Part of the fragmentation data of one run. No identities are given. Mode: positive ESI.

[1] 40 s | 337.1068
    90.0629 9
    138.1023 7
    159.0092 8
    171.0807 9
    195.9855 7
    199.0033 5
    251.0211 6
    315.1028 6
    335.1923 14
    337.1028 100

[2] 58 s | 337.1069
    80.9480 13
    109.1090 19
    129.0991 10
    173.0090 10
    191.1089 13
    229.0683 14
    263.0508 15
    264.9709 11
    297.1700 13
    337.1071 100

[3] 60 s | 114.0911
    90.9481 5
    93.0219 10
    95.0146 9
    98.9936 7
    99.0202 10
    108.9556 10
    114.0897 100

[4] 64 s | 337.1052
    102.9691 12
    180.0414 10
    191.0702 8
    237.1216 12
    241.0477 10
    242.0316 10
    257.9676 10
    273.2135 9
    321.3150 10
    337.1065 100

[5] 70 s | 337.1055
    150.9684 5
    186.0180 7
    203.0067 7
    243.0387 16
    251.0088 9
    314.8715 6
    326.9380 11
    331.2219 6
    335.3124 7
    337.1062 100

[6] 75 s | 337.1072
    115.1112 9
    121.0600 8
    207.0062 10
    254.9397 10
    258.9876 11
    277.1397 8
    294.0744 8
    313.1634 8
    335.2298 9
    337.1082 100

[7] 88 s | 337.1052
    179.9543 6
    227.0269 8
    259.0492 6
    261.0599 6
    271.2396 10
    271.9342 10
    279.1578 6
    286.9554 5
    308.0768 11
    337.1089 100

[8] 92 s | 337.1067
    111.0076 4
    131.0005 5
    145.0931 5
    203.1012 3
    209.0754 3
    265.9851 5
    270.9576 3
    284.0537 3
    335.1781 4
    337.1060 100

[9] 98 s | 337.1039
    116.9736 9
    133.0468 8
    204.1569 17
    208.9446 9
    261.0389 11
    279.1275 9
    280.0548 6
    314.1419 9
    335.1295 8
    337.1051 100

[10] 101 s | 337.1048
    120.9064 7
    140.9734 8
    256.0263 6
    272.1479 7
    287.9792 10
    335.0771 5
    335.1994 14
    337.1041 100

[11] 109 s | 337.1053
    85.0578 6
    120.9944 5
    121.1018 5
    165.0128 4
    218.0751 5
    219.0037 4
    258.8880 5
    288.8228 5
    337.1073 100

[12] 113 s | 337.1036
    80.9466 8
    165.0477 7
    205.0237 8
    221.0862 6
    276.1292 8
    291.0723 6
    305.9122 11
    311.1972 9
    335.1792 8
    337.1057 100

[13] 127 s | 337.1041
    81.0712 7
    116.0708 11
    146.9963 10
    191.0853 8
    201.0427 8
    220.0532 8
    292.8831 8
    302.9428 12
    319.2853 9
    337.1053 100

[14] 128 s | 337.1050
    112.9906 6
    159.9831 6
    215.1337 6
    242.0388 9
    262.0763 6
    275.0512 7
    278.0853 6
    285.0485 11
    299.0736 8
    337.1050 100

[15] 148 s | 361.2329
    86.0937 7
    132.0681 7
    134.0635 8
    158.0825 16
    168.1082 9
    193.0953 6
    228.1505 10
    240.1557 29
    248.1327 7
    361.2324 100

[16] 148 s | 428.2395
    104.0714 11
    122.0821 100
    136.0754 9
    163.0895 9
    182.0807 30
    183.0878 14
    186.0857 8
    220.0258 8
    285.1466 18
    428.2395 74

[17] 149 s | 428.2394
    104.0688 14
    122.0810 100
    123.0884 9
    164.0721 16
    215.1362 9
    245.1849 8
    264.1593 6
    285.1495 17
    360.0766 6
    428.2360 27

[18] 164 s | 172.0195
    78.9968 34
    105.0126 22
    121.0065 41
    130.0102 33
    139.0169 89
    148.0179 100
    148.0739 25
    149.0035 25
    167.0117 34
    172.0195 36

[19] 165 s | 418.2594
    107.0484 8
    113.0642 9
    128.0216 8
    158.0806 8
    182.0804 12
    210.9553 12
    235.0484 8
    235.1234 11
    237.0511 11
    418.2578 100

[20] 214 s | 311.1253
    136.0816 9
    142.9352 15
    171.0880 6
    195.1057 6
    209.1598 6
    210.7890 8
    237.1134 6
    249.1067 6
    273.1686 6
    311.1261 100

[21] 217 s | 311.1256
    83.0884 6
    93.0351 6
    97.0649 8
    142.9371 22
    149.0879 6
    153.1270 6
    181.0910 6
    249.1817 6
    295.2291 10
    311.1288 100

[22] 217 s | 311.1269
    121.0623 8
    124.9856 5
    136.0512 7
    142.9362 15
    149.1346 6
    179.1053 10
    207.1413 7
    275.1888 8
    293.2070 7
    311.1292 100

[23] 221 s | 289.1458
    83.0875 12
    99.0779 13
    120.9571 23
    166.1680 15
    198.0568 12
    198.2225 96
    200.1811 12
    200.2349 16
    224.2356 33
    272.2613 100

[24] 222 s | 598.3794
    135.0113 23
    147.0116 32
    198.2211 15
    311.1229 18
    332.2200 17
    350.2372 85
    430.1915 100
    431.1966 31
    518.4190 33
    598.3790 41

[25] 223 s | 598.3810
    135.0131 14
    198.2204 23
    311.1302 9
    332.2242 9
    350.2360 46
    351.2263 8
    430.1953 100
    431.2031 14
    518.4210 50
    598.3827 40

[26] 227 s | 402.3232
    104.0700 100
    113.9621 9
    131.9763 18
    211.9303 22
    229.9435 43
    277.1474 14
    300.1626 17
    341.1371 25
    375.1154 16
    402.3184 50

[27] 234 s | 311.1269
    91.0532 12
    97.0612 12
    107.0851 10
    122.0752 10
    139.0714 10
    142.9421 48
    160.9490 11
    267.1705 11
    268.1644 9
    311.1256 100

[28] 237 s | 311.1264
    111.0773 8
    133.0973 4
    141.0937 4
    142.9409 16
    177.1256 5
    179.1068 4
    193.1616 4
    273.1786 4
    295.2216 9
    311.1281 100

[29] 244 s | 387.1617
    136.9213 11
    154.9335 15
    172.9382 18
    190.9683 7
    341.1318 100
    342.1374 21
    343.1335 8
    359.1414 53
    360.1428 17
    377.1501 19

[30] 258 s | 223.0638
    149.0240 9
    155.9748 8
    159.9751 8
    181.0568 10
    182.9522 11
    190.9980 8
    193.0488 18
    198.9677 8
    200.9723 8
    223.0657 100

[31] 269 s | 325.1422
    137.0600 8
    142.9399 25
    191.1029 6
    199.0407 8
    237.1064 6
    319.1929 13
    323.1470 10
    323.1733 10
    323.2544 8
    325.1455 100

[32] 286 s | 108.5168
    86.0063 17
    87.0057 33
    96.0084 100
    99.0141 9
    105.0151 14

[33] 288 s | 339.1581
    142.9378 5
    142.9514 6
    145.1020 4
    160.9512 4
    227.0514 3
    265.1750 5
    278.1209 3
    337.1020 18
    337.1927 3
    339.1603 100

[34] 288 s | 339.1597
    97.1049 6
    121.0526 3
    125.0620 5
    142.9381 24
    301.2364 5
    305.9066 6
    321.3117 6
    322.2130 3
    337.1047 10
    339.1594 100

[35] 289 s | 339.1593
    142.9371 26
    143.9316 5
    144.9306 4
    207.0943 5
    257.0033 5
    295.0485 4
    317.0466 4
    337.1092 15
    337.1834 4
    339.1580 100

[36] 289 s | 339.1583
    139.1132 3
    142.9407 9
    159.1075 3
    312.0833 4
    321.2406 3
    325.1773 3
    337.1024 10
    337.1364 2
    337.1829 2
    339.1588 100

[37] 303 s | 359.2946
    135.1179 12
    136.1206 12
    149.1292 11
    163.1518 13
    177.1634 16
    245.2221 13
    249.1884 13
    323.2755 19
    341.2962 15
    359.2987 100

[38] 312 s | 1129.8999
    135.1158 12
    151.1117 8
    195.1403 7
    263.2018 13
    341.2834 11
    359.2939 100
    360.3009 29
    717.5863 7
    735.5953 6
    753.6037 19

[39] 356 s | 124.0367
    97.0107 10
    99.9453 5
    101.9926 16
    112.0405 11
    124.0376 100

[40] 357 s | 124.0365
    124.0047 10
    124.0372 57
    124.0869 100

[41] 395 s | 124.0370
    123.0770 25
    123.0932 12
    124.0360 70
    124.0861 100

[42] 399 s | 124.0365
    83.0559 19
    83.0726 23
    92.9423 23
    99.9475 10
    101.9518 17
    124.0377 100

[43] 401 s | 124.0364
    123.0761 18
    123.9482 10
    124.0359 33
    124.0860 100

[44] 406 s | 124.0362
    89.9409 17
    124.0347 100

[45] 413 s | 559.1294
    196.9869 7
    223.0614 8
    225.0503 7
    226.0393 8
    298.0898 8
    301.0609 10
    357.0577 12
    358.0776 8
    361.0313 8
    559.1321 100

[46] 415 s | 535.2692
    404.1933 10
    405.2064 15
    406.2118 10
    419.2236 23
    433.1942 15
    434.2445 14
    435.2581 13
    447.2199 24
    507.2774 14
    535.2692 100

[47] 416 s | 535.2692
    405.2068 5
    406.2234 4
    407.2225 8
    433.2055 4
    434.2102 4
    435.2604 5
    436.2714 5
    447.2223 7
    449.2263 4
    535.2696 100

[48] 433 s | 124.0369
    123.0546 9
    123.0797 21
    123.1165 8
    124.0376 59
    124.0872 100

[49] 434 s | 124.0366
    80.0553 16
    116.9704 20
    124.0388 100

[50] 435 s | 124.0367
    81.0677 26
    84.0648 10
    124.0362 100

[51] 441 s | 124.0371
    115.9562 24
    124.0378 100

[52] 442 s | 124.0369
    107.0575 14
    124.0365 100

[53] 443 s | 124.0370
    83.0533 72
    124.0354 100

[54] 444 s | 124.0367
    123.0435 9
    123.0859 12
    123.1245 5
    124.0344 37
    124.0863 100

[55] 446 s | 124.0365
    83.0579 16
    124.0352 100

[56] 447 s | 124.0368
    96.0430 30
    124.0353 100

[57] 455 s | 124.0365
    123.0905 25
    124.0377 65
    124.0860 100
    124.1673 5

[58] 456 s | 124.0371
    83.0603 25
    124.0372 100

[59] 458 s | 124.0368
    123.0778 8
    123.0926 15
    124.0365 41
    124.0867 100

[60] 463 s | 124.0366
    83.0617 37
    124.0380 100
